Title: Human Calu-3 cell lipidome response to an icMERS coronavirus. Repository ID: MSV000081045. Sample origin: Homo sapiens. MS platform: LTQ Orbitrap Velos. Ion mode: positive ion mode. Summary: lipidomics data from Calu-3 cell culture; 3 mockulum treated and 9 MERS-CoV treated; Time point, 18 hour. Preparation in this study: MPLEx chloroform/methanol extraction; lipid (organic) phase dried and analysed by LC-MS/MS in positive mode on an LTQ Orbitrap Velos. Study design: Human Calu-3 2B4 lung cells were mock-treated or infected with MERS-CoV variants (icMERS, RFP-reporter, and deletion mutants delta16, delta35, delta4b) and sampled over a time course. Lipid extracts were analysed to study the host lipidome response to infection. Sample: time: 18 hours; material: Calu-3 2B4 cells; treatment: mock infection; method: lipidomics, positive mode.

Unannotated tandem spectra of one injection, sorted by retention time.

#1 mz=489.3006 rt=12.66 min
320.112, 0.06
321.115, 0.06
375.172, 0.09
376.175, 0.56
377.178, 1.00
432.237, 0.10
433.240, 0.39

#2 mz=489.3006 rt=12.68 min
376.189, 0.09
377.218, 0.11
432.208, 0.32
433.292, 1.00
471.269, 0.04

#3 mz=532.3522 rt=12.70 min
431.261, 0.28
487.310, 1.00
515.436, 0.12
532.351, 0.19

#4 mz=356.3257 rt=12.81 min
94.074, 0.06
109.103, 0.05
149.059, 0.20
150.063, 0.07
172.145, 0.06
206.882, 0.05
233.117, 0.15
234.121, 0.33
267.999, 0.07
282.130, 0.12
286.008, 0.07
310.188, 0.16
318.240, 1.00
320.245, 0.08

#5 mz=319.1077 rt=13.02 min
263.047, 1.00
319.109, 0.69

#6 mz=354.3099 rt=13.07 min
102.969, 0.85
175.047, 0.46
233.170, 0.10
267.094, 0.05
294.034, 0.04
298.148, 0.05
318.266, 1.00
319.222, 0.09
336.152, 0.36
337.354, 0.30

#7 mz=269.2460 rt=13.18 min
95.085, 0.31
109.101, 1.00
111.116, 0.29
123.117, 0.92
127.111, 0.39
137.132, 0.67
147.080, 0.35
149.132, 0.41
163.148, 0.39
177.163, 0.26
191.179, 0.61
233.226, 0.71
251.200, 0.27
269.245, 0.78

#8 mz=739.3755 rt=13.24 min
253.124, 0.15
441.179, 0.14
442.216, 0.10
488.251, 0.14
496.570, 0.12
545.362, 1.00
607.311, 0.11
641.576, 0.15
654.936, 0.16
679.575, 0.19
695.331, 0.24
703.999, 0.16
721.501, 0.45
722.561, 0.25

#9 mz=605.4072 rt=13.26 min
265.257, 0.11
509.442, 0.05
546.436, 0.20
547.411, 1.00

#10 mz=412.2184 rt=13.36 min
313.144, 0.10
355.153, 0.39
356.158, 1.00
357.151, 0.05
369.229, 0.13

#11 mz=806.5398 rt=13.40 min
320.237, 1.00
509.349, 0.60
605.711, 0.05
606.667, 0.10
607.655, 0.49
621.757, 0.10
719.644, 0.10
788.685, 0.07

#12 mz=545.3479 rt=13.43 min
311.210, 0.30
394.315, 0.28
433.218, 0.45
446.695, 0.32
460.297, 0.30
465.423, 0.31
483.235, 0.24
484.376, 0.49
485.316, 1.00
487.402, 0.40
501.298, 0.32
526.467, 0.43
527.382, 0.50
536.856, 0.26

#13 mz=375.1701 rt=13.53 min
263.047, 0.25
319.109, 0.97
375.172, 1.00

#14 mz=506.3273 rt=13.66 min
128.953, 0.09
375.172, 0.05
376.175, 0.38
377.178, 0.54
432.236, 0.31
433.240, 1.00
489.303, 0.80

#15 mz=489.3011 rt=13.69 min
319.110, 0.04
320.112, 0.16
321.115, 0.18
335.256, 0.08
375.172, 0.11
376.175, 0.57
377.177, 1.00
377.251, 0.20
433.240, 0.16

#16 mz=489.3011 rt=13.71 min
376.194, 0.09
377.205, 0.17
431.381, 0.04
432.312, 0.32
433.263, 1.00

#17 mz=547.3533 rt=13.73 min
362.357, 0.07
397.292, 0.04
475.446, 0.06
487.287, 1.00
488.388, 0.06
529.385, 0.17
530.411, 0.21
538.503, 0.19

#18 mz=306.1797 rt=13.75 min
183.124, 0.07
184.112, 0.06
222.065, 0.58
223.060, 1.00
250.171, 0.05
270.243, 0.05
271.162, 0.05
288.137, 0.30
289.199, 0.17

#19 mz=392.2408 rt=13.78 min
306.181, 0.26
307.184, 0.88
308.187, 0.57
392.244, 1.00

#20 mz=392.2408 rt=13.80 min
290.191, 0.04
306.239, 0.30
307.217, 1.00
308.163, 0.50
309.129, 0.05
363.268, 0.06
374.280, 0.27

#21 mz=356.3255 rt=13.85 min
233.128, 0.10
234.178, 0.33
256.287, 0.10
269.119, 0.14
283.232, 0.14
296.296, 0.12
299.152, 0.17
300.260, 0.20
311.366, 0.14
313.227, 0.53
318.378, 0.14
320.367, 0.31
338.309, 1.00
339.185, 0.23

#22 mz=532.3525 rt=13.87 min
431.251, 0.27
487.358, 1.00
515.460, 0.16

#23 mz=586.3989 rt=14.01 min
134.917, 0.15
191.111, 0.11
194.931, 0.24
265.169, 0.10
327.264, 0.11
392.328, 0.10
419.262, 0.52
475.278, 0.47
487.408, 0.08
526.366, 0.11
528.293, 0.09
551.518, 0.17
568.567, 0.36
569.393, 1.00

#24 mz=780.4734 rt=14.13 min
437.233, 0.42
594.754, 0.14
595.673, 0.14
682.616, 0.18
695.269, 0.36
696.246, 0.26
702.330, 0.15
719.662, 0.20
721.316, 0.17
736.429, 0.14
745.349, 0.19
762.442, 0.17
763.558, 1.00
780.472, 0.23

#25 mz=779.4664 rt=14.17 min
482.020, 0.41
580.800, 0.39
591.335, 0.31
592.439, 0.30
593.738, 0.29
594.669, 1.00
681.733, 0.31
694.327, 0.39
695.184, 0.38
705.967, 0.34
719.262, 0.44
757.487, 0.31
761.218, 0.89
762.141, 0.44

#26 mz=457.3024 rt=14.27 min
128.954, 0.20
146.981, 0.51
156.138, 1.00
157.141, 0.50
160.887, 0.12
176.870, 0.11
192.888, 0.10
199.075, 0.15
266.958, 0.10
299.164, 0.14
311.257, 0.47
327.071, 0.09

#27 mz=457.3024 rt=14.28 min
146.995, 0.04
157.130, 0.07
357.110, 0.04
368.906, 0.04
376.226, 0.04
397.380, 0.12
399.324, 1.00
401.354, 0.07
421.493, 0.05
439.254, 0.51
440.322, 0.16
448.713, 0.08

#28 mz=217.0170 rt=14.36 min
95.114, 0.09
110.996, 0.11
115.033, 0.11
135.136, 0.10
147.153, 0.17
148.981, 0.13
154.971, 0.67
157.070, 1.00
161.131, 0.17
173.052, 0.66
175.164, 0.49
175.869, 0.34
189.133, 0.30
199.123, 0.88

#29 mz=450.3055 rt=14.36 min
98.914, 0.18
128.953, 0.60
184.072, 0.36
238.155, 0.20
308.198, 0.33
362.412, 0.24
374.244, 0.27
391.222, 0.39
392.254, 1.00
409.691, 0.20

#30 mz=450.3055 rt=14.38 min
304.205, 0.09
309.312, 0.05
311.228, 0.10
348.289, 0.13
349.225, 0.08
377.256, 0.06
388.092, 0.12
391.366, 0.30
392.248, 1.00
394.262, 0.17
395.099, 0.10
406.379, 0.25
432.418, 0.35
433.417, 0.19

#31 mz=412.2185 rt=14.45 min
313.152, 0.21
355.150, 1.00
356.158, 0.79
369.214, 0.04
412.220, 0.80

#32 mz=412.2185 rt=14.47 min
313.204, 0.10
355.227, 0.35
356.216, 1.00
369.274, 0.14

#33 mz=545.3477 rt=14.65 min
266.213, 0.23
282.239, 0.26
284.165, 0.34
320.203, 0.29
459.400, 0.17
461.173, 0.29
463.424, 0.20
469.488, 0.17
471.414, 0.16
485.316, 0.30
486.502, 0.17
487.426, 0.26
527.358, 1.00
528.434, 0.27

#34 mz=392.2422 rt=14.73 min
306.181, 0.22
307.184, 0.75
308.187, 0.55
392.244, 1.00

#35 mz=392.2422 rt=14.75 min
289.172, 0.04
290.173, 0.05
306.193, 0.29
307.182, 1.00
308.149, 0.57
309.143, 0.07
363.252, 0.05
374.258, 0.14

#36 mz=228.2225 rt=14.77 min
191.172, 0.07
192.181, 0.12
193.160, 0.43
210.223, 0.22
211.191, 1.00

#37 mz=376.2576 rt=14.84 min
293.142, 0.25
302.122, 0.11
319.131, 0.28
320.086, 1.00
321.090, 0.06
358.237, 0.39
359.249, 0.07

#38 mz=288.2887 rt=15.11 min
88.043, 0.13
106.067, 1.00
149.139, 0.05
203.100, 0.09
224.099, 0.07
227.244, 0.22
230.216, 0.05
232.147, 0.13
246.082, 0.05
259.085, 0.04
270.293, 0.42
271.221, 0.24
272.287, 0.05
288.285, 0.55

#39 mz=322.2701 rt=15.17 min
137.096, 0.01
322.270, 1.00

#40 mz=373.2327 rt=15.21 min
167.043, 0.89
168.031, 0.07
229.146, 0.05
247.150, 0.05
251.190, 0.07
283.281, 0.07
313.216, 0.11
315.303, 0.07
317.230, 0.10
327.333, 0.06
355.320, 0.37
356.215, 0.12
357.082, 0.10
373.228, 1.00

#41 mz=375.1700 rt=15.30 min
255.231, 0.12
263.046, 0.44
319.109, 1.00
375.171, 0.56

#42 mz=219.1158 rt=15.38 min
91.100, 0.40
123.067, 0.20
135.066, 0.33
137.087, 0.14
149.078, 0.72
159.058, 0.46
161.210, 0.23
163.197, 0.74
173.059, 0.29
175.066, 0.33
177.213, 0.32
177.967, 0.24
191.147, 0.34
201.161, 1.00

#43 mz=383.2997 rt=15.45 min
149.059, 1.00
157.895, 0.39
177.055, 0.42
183.063, 0.30
191.070, 0.45
191.106, 0.60
205.122, 0.34
233.152, 0.47
251.197, 0.45
261.149, 0.63
309.239, 0.87
327.077, 0.53
365.211, 0.30
365.321, 0.62

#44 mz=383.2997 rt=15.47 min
247.123, 0.09
251.229, 0.19
261.134, 0.73
294.300, 0.07
295.314, 0.06
309.312, 0.13
320.305, 0.12
323.286, 0.43
325.201, 0.18
327.272, 0.19
337.333, 0.09
347.370, 0.12
365.318, 1.00
366.168, 0.08

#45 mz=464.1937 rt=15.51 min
128.954, 0.66
164.921, 0.30
230.243, 0.22
231.922, 0.26
270.242, 1.00
275.008, 0.36
277.100, 0.22
304.693, 0.23
337.806, 0.25
345.350, 0.23
351.034, 0.32
352.042, 0.24
408.108, 0.62
418.502, 0.25

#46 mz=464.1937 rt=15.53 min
404.331, 0.09
405.477, 0.08
406.902, 0.13
408.161, 0.38
445.468, 0.16
447.238, 1.00
455.470, 0.07

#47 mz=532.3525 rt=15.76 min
319.109, 0.16
375.171, 1.00
431.234, 0.22
532.352, 0.13

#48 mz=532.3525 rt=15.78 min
431.224, 0.24
487.319, 1.00

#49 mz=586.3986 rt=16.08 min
431.302, 0.28
486.217, 0.08
487.335, 1.00
525.351, 0.20
526.314, 0.97
527.357, 0.10
528.597, 0.06
530.180, 0.16
544.398, 0.10
545.315, 0.09
563.255, 0.06
568.376, 0.23
569.471, 0.29
571.515, 0.05

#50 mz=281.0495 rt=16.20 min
165.103, 0.04
245.218, 0.39
246.234, 0.13
263.239, 1.00
264.226, 0.30

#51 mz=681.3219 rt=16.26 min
194.978, 1.00
519.376, 0.12
568.501, 0.05
605.418, 0.04
621.314, 0.10
623.508, 0.10
637.141, 0.05
645.347, 0.06
663.613, 0.22
664.505, 0.10

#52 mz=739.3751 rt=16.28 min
288.706, 0.30
509.375, 0.22
543.686, 0.21
545.310, 0.97
623.628, 0.21
641.578, 1.00
655.152, 0.22
679.346, 0.24
681.489, 0.35
701.314, 0.27
703.348, 0.42
721.470, 0.57
722.474, 0.35
723.098, 0.35

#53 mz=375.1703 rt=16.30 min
263.047, 0.24
319.109, 0.97
375.172, 1.00

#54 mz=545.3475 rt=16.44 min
104.107, 0.41
105.110, 0.07
184.073, 1.00
185.077, 0.22
527.330, 0.09

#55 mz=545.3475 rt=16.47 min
167.883, 0.05
183.926, 0.10
485.258, 1.00
526.447, 0.07
527.414, 0.36

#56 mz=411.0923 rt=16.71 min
217.039, 0.06
323.377, 0.03
326.293, 0.02
351.268, 0.03
353.349, 0.02
354.291, 0.17
355.382, 0.07
392.311, 0.14
393.323, 0.27
394.353, 0.07
395.353, 0.07
396.352, 0.03
402.881, 0.03
411.097, 1.00

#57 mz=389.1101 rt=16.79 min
123.082, 0.12
173.199, 0.07
255.250, 0.14
269.269, 0.35
305.240, 0.07
329.281, 0.07
331.221, 0.11
333.161, 0.20
353.402, 0.09
357.355, 0.09
361.435, 0.08
371.207, 1.00
372.281, 0.20
380.451, 0.12

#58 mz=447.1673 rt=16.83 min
141.065, 0.08
215.155, 0.13
223.007, 0.11
241.165, 0.07
258.942, 0.17
271.181, 0.17
279.095, 0.21
289.027, 0.12
335.103, 1.00
389.260, 0.07
391.111, 0.88
429.281, 0.17
430.929, 0.15

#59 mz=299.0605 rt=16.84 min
95.086, 0.45
97.101, 0.37
109.100, 0.39
111.096, 0.34
186.140, 0.30
264.243, 0.32
270.280, 0.69
271.281, 0.56
280.263, 1.00
281.266, 0.75

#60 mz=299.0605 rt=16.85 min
245.231, 0.10
246.205, 0.08
263.226, 0.28
264.227, 0.22
280.275, 0.52
281.258, 1.00
282.234, 0.34

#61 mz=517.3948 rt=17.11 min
362.300, 0.06
364.276, 0.18
390.368, 0.06
431.401, 1.00
461.382, 0.22
487.442, 0.41
499.394, 0.06
500.361, 0.04

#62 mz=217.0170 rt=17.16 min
95.074, 0.14
121.092, 0.39
133.042, 0.62
135.102, 0.51
147.046, 0.84
155.113, 0.52
157.030, 0.89
159.061, 0.13
161.053, 1.00
173.137, 0.56
175.094, 0.88
175.939, 0.18
189.183, 0.60
199.077, 0.58

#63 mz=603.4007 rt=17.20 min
265.319, 0.05
519.291, 0.05
543.357, 0.05
544.613, 0.05
545.391, 1.00
555.556, 0.04
585.455, 0.16
586.526, 0.05
594.792, 0.05

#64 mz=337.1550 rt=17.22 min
81.049, 0.05
193.138, 0.05
211.188, 0.05
215.110, 0.07
258.970, 0.06
263.202, 0.07
277.210, 0.13
279.262, 0.09
281.192, 0.08
291.309, 0.07
295.157, 0.07
301.241, 0.08
319.230, 1.00
320.174, 0.13

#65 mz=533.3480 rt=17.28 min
194.960, 0.43
379.267, 0.19
441.258, 0.31
445.405, 0.10
473.399, 0.21
475.427, 0.11
477.306, 0.22
488.410, 0.16
489.144, 0.10
503.091, 0.11
515.430, 1.00
516.516, 0.39
524.712, 0.36
525.463, 0.16

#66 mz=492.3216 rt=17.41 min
380.279, 0.08
392.863, 0.10
432.434, 0.05
474.477, 0.24
475.319, 1.00
483.832, 0.07

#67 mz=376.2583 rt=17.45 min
209.158, 0.13
255.207, 0.08
290.982, 0.14
292.179, 0.25
293.191, 0.95
294.303, 0.16
302.293, 0.40
303.294, 0.08
316.268, 0.15
319.154, 0.17
320.226, 0.56
341.296, 0.16
358.329, 1.00
359.291, 0.48

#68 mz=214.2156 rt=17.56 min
97.118, 0.25
99.013, 0.27
114.066, 0.54
137.141, 0.20
137.972, 0.31
156.188, 0.29
157.066, 0.54
158.075, 0.57
172.170, 0.25
178.215, 0.21
179.125, 0.52
180.196, 0.16
196.192, 0.75
197.184, 1.00

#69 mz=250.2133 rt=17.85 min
138.070, 0.41
151.179, 0.11
162.081, 0.15
163.146, 0.11
166.208, 0.12
176.054, 0.25
177.170, 0.11
180.166, 0.13
190.167, 0.31
192.917, 0.32
194.142, 0.15
208.111, 0.12
232.120, 1.00
233.082, 0.42

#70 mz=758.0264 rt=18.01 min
131.870, 0.05
147.065, 0.06
149.044, 0.09
184.073, 1.00
221.084, 0.15
281.051, 0.22
299.061, 0.11
341.017, 0.14
355.074, 0.09
359.028, 0.08
415.034, 0.12
452.791, 0.06
455.414, 0.05
597.427, 0.06

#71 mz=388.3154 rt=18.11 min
255.278, 0.06
269.301, 0.27
286.334, 0.04
303.097, 0.06
306.293, 0.05
324.307, 0.04
328.251, 0.21
331.202, 0.13
332.180, 0.20
342.259, 0.06
343.363, 0.06
347.200, 0.09
370.338, 0.47
371.364, 1.00

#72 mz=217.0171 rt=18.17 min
119.094, 0.21
121.121, 0.25
133.064, 0.68
135.154, 0.33
147.072, 0.82
149.078, 0.19
155.046, 0.51
157.085, 0.98
161.088, 1.00
173.002, 0.75
175.091, 0.67
176.004, 0.22
189.136, 0.45
199.025, 0.97

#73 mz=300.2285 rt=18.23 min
228.241, 0.05
243.901, 0.05
258.215, 0.06
264.261, 0.05
281.214, 0.07
282.295, 1.00
283.253, 0.16

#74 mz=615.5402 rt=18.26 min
140.143, 0.17
348.287, 0.01
364.282, 0.02
390.297, 0.01
460.412, 0.04
475.399, 0.01
476.406, 0.09
486.428, 0.01
502.420, 0.04
503.417, 0.10
615.542, 1.00

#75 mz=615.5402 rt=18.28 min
364.266, 0.05
460.419, 0.09
476.433, 0.37
502.524, 0.19
503.442, 1.00
504.440, 0.09

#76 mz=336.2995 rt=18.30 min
95.115, 0.09
123.124, 0.11
182.222, 0.14
236.258, 0.08
251.175, 0.11
276.191, 0.47
280.330, 0.22
290.285, 0.13
294.355, 0.20
301.238, 0.10
314.341, 0.11
318.375, 1.00
319.339, 0.71
328.305, 0.09

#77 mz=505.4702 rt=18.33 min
128.953, 0.10
169.208, 0.05
182.052, 0.06
211.981, 0.05
219.139, 0.09
235.976, 0.06
243.041, 0.07
274.100, 0.05
275.961, 0.06
363.290, 0.10
364.292, 1.00
376.170, 0.07
402.751, 0.05
449.197, 0.05

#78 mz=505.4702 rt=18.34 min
243.227, 0.11
261.255, 0.15
278.281, 0.59
363.367, 0.12
364.340, 1.00
423.390, 0.08
424.414, 0.06
443.386, 0.05
445.395, 0.10
447.337, 0.07
449.291, 0.16
487.437, 0.43
488.370, 0.47
489.220, 0.05

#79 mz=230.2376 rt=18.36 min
74.074, 0.15
88.073, 1.00
89.069, 0.51
100.053, 0.09
101.971, 0.91
103.019, 0.57
116.029, 0.34
117.025, 0.25
130.023, 0.11
131.136, 0.14
144.168, 0.10
145.088, 0.15
173.153, 0.10
187.192, 0.13

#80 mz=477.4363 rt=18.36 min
109.101, 0.21
120.853, 0.18
123.079, 0.20
128.953, 0.51
148.995, 0.16
155.011, 0.23
243.136, 0.49
250.214, 1.00
314.277, 0.18
354.742, 0.16
393.088, 0.21
429.289, 0.16
434.235, 0.31
459.343, 0.26

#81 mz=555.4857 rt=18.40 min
243.249, 0.15
261.194, 0.36
278.321, 0.45
326.358, 0.15
327.302, 0.31
328.163, 1.00
329.222, 0.51
415.402, 0.16
469.477, 0.13
495.403, 0.43
497.415, 0.33
537.378, 0.51
538.524, 0.78
539.514, 0.57

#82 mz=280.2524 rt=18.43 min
244.225, 0.07
245.210, 0.40
262.262, 0.21
263.237, 1.00

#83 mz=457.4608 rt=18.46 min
228.233, 0.55
229.232, 1.00
230.238, 0.58

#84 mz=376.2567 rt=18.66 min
209.138, 0.07
244.110, 0.05
293.217, 0.43
294.303, 0.08
302.266, 0.27
303.219, 0.06
316.225, 1.00
317.226, 0.17
319.191, 0.07
320.219, 0.24
334.303, 0.08
340.332, 0.06
358.359, 0.60
359.382, 0.29

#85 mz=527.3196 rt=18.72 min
191.068, 0.17
342.344, 0.09
398.216, 0.27
422.191, 0.06
442.235, 0.06
443.459, 0.06
453.446, 0.10
454.273, 0.14
466.294, 0.10
467.408, 0.10
484.426, 0.15
509.410, 1.00
510.397, 0.83
518.444, 0.13

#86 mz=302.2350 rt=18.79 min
109.006, 0.02
151.188, 0.02
170.901, 0.02
218.127, 0.05
275.173, 0.04
302.236, 1.00

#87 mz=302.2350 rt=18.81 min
135.063, 0.05
149.152, 0.05
180.183, 0.04
187.238, 0.05
190.129, 0.06
201.228, 0.08
218.141, 0.29
220.111, 0.05
267.176, 0.27
275.244, 0.06
284.322, 0.40
285.250, 1.00

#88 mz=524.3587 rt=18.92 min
184.073, 1.00
185.077, 0.21
186.077, 0.13

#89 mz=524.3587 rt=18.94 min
183.983, 1.00
184.993, 0.26
186.027, 0.17
506.428, 0.75

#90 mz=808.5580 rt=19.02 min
262.115, 0.29
496.302, 0.34
518.440, 0.27
580.497, 0.35
609.713, 0.21
623.705, 0.21
705.514, 1.00
706.369, 0.35
723.476, 0.23
749.485, 0.69
750.648, 0.50
790.510, 0.61
791.554, 0.26
808.555, 0.64

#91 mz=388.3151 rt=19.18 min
91.903, 0.05
111.921, 0.18
123.011, 0.05
129.933, 0.07
174.147, 0.05
195.970, 0.05
210.082, 0.06
218.836, 0.05
227.013, 0.06
228.084, 0.05
234.966, 0.05
300.229, 0.20
388.319, 1.00
